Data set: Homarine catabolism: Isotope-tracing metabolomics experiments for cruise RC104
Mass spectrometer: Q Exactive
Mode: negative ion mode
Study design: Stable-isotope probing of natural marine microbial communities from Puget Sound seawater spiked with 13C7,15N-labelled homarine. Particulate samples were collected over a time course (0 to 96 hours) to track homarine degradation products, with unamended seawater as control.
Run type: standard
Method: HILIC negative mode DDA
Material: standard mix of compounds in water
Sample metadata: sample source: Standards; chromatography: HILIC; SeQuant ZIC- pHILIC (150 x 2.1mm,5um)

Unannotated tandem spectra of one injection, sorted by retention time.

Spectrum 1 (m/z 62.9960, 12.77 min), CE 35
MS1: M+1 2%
> (62.9962,100)

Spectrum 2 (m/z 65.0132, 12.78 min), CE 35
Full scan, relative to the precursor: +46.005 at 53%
> (65.0133,100)
> (64.9691,2)
> (64.0054,1)
> (63.9611,1)

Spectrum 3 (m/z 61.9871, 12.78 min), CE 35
> (61.9872,100)
> (61.9952,27)

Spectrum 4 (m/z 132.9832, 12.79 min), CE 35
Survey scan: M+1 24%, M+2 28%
> (132.9833,100)
> (74.9926,7)
> (93.0001,1)
> (65.0134,1)

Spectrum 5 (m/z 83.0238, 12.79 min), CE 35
> (83.0239,100)
> (65.0133,1)
> (56.0004,1)
> (68.0288,1)
> (78.0747,1)
> (58.9389,1)

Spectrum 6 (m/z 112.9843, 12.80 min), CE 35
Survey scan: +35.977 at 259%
> (68.9946,100)

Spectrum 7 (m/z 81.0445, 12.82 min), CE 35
> (81.0446,100)
> (78.9578,19)
> (65.0133,18)
> (64.0180,5)
> (53.0415,1)
> (77.8728,1)

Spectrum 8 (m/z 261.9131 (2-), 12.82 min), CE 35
> (257.9290,100)
> (261.9132,67)
> (258.4295,60)
> (235.9334,51)
> (270.9193,48)
> (271.4186,40)
> (235.4336,30)
> (222.9434,29)
> (244.9387,29)
> (74.9926,27)

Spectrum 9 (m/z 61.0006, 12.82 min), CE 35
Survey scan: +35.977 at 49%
> (60.9919,100)

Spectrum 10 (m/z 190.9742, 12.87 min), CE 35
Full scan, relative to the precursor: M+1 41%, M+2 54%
> (190.9743,100)
> (164.9386,3)
> (132.9833,2)
> (90.9701,1)
> (150.9585,1)
> (74.9926,1)
> (172.9638,1)
> (134.9808,1)

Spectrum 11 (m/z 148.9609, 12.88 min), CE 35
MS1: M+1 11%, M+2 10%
> (148.9611,100)
> (74.9926,60)

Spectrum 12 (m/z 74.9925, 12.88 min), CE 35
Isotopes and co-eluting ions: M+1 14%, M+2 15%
> (74.9926,100)

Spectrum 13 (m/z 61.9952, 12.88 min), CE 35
> (61.9872,100)
> (61.9952,27)

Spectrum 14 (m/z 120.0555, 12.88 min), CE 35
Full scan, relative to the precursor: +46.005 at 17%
> (120.0556,100)
> (61.9872,4)
> (65.0132,2)
> (116.9039,2)
> (58.0744,2)
> (78.9541,2)
> (114.9673,2)
> (62.9317,2)

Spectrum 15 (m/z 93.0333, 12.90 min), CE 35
> (93.0334,100)
> (73.0104,5)
> (65.0134,5)
> (90.9701,2)
> (65.9974,2)
> (74.9896,2)
> (65.0385,1)
> (66.0338,1)
> (64.8827,1)

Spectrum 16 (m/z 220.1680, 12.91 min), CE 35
> (74.9926,100)
> (194.9580,23)
> (207.9551,18)
> (136.0199,13)
> (53.9314,12)
> (168.8529,12)

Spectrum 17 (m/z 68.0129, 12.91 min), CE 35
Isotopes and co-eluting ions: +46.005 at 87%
> (68.0130,100)
> (50.0024,37)
> (65.9974,3)

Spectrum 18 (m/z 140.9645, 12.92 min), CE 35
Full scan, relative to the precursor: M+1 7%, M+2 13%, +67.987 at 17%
> (74.9926,100)

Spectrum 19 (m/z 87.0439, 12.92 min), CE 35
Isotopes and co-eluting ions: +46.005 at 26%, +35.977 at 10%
> (87.0440,100)
> (68.3406,4)
> (81.3507,4)
> (71.3889,4)
> (77.0493,3)
> (85.3061,3)
> (67.3606,3)
> (71.3835,3)
> (52.4167,3)

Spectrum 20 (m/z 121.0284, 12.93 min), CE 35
> (121.0285,100)
> (93.0334,52)
> (94.9917,37)
> (65.9973,19)
> (93.0447,11)
> (79.9314,11)
> (95.8664,9)
> (107.9650,8)
> (102.8987,8)

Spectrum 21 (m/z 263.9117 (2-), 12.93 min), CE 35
> (237.9325,100)
> (224.9427,93)
> (250.9225,69)
> (259.9272,44)
> (215.9375,44)
> (225.4430,37)
> (238.4333,31)
> (216.4381,30)
> (202.9478,29)
> (251.4239,28)

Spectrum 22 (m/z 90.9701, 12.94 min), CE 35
> (90.9702,100)
> (74.9896,12)
> (50.0024,2)
> (71.9399,1)
> (59.9661,1)
> (86.8886,1)
> (79.9970,1)
> (69.0882,1)
> (68.9552,1)

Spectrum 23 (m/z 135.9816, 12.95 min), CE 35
> (135.9817,100)
> (96.0316,7)
> (65.0133,6)
> (109.0394,6)
> (133.9840,5)
> (75.9932,5)
> (67.0289,5)
> (76.9902,4)
> (55.8985,4)
> (53.9896,3)

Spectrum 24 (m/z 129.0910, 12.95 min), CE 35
> (129.0912,100)
> (65.0134,26)
> (106.1158,20)
> (109.0070,19)
> (90.0265,18)

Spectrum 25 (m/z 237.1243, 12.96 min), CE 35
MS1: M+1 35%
> (237.1242,100)
> (74.9926,13)
> (223.9254,6)
> (226.9640,5)
> (232.9314,5)
> (175.8179,4)
> (79.9945,4)

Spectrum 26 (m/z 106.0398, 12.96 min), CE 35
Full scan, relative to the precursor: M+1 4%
> (106.0400,100)
> (65.0134,14)
> (64.0181,10)
> (59.9954,3)
> (103.9191,1)
> (79.0289,1)
> (102.9224,1)

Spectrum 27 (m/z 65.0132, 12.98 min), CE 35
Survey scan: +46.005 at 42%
> (65.0133,100)
> (61.0622,1)
> (56.9651,1)
> (55.9059,1)

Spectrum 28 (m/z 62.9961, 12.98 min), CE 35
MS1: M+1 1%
> (62.9962,100)
> (60.9919,1)

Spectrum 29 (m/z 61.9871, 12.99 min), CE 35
> (61.9872,100)
> (61.9952,28)

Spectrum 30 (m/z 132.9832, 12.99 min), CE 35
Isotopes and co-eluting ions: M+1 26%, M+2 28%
> (132.9834,100)
> (74.9927,8)
> (93.0002,1)
> (115.0026,1)
> (65.0134,1)
